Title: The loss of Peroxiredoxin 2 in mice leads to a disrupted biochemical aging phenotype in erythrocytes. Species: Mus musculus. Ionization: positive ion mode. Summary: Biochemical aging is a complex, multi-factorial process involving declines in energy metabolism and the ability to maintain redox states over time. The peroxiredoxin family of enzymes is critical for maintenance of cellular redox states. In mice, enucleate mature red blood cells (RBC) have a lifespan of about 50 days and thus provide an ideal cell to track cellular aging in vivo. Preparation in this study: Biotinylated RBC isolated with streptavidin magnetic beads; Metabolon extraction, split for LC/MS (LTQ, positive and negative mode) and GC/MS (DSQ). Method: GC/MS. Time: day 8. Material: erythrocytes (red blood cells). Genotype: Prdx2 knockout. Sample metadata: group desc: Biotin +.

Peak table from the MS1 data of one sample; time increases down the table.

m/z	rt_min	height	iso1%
260.3	9.47	2.0e5	-
217.2	9.47	1.2e5	-
129.1	9.47	8.0e4	-
218.3	9.47	6.9e4	-
128.2	9.48	8.9e4	-
66.2	9.48	6.3e4	-
206.5	9.49	1.2e5	-
209.2	9.49	7.3e4	-
133.2	9.49	6.0e4	-
72.2	9.50	6.5e4	-
193.2	9.51	7.2e4	-
281.2	9.51	8.9e4	-
86.0	9.51	8.7e4	-
299.1	9.51	8.5e4	18
129.0	9.53	6.0e4	-
209.2	9.55	7.5e4	-
96.1	9.56	8.9e4	-
318.8	9.56	1.0e5	-
189.1	9.56	6.6e4	-
202.0	9.57	1.2e5	-
319.3	9.57	1.1e5	-
345.1	9.57	7.4e4	-
213.1	9.57	6.8e4	-
226.3	9.57	2.5e5	-
71.9	9.57	2.4e5	-
318.1	9.57	1.6e5	-
344.2	9.57	1.3e5	-
59.1	9.57	1.3e5	-
301.3	9.57	1.2e5	-
329.2	9.57	1.1e5	19
129.1	9.57	1.0e5	-
130.3	9.57	9.6e4	-
154.3	9.57	9.0e4	-
212.2	9.57	8.9e4	-
100.1	9.57	8.9e4	-
224.4	9.57	7.6e4	-
145.7	9.57	6.9e4	-
71.1	9.57	6.8e4	-
304.3	9.57	6.0e4	-
131.1	9.58	2.0e5	-
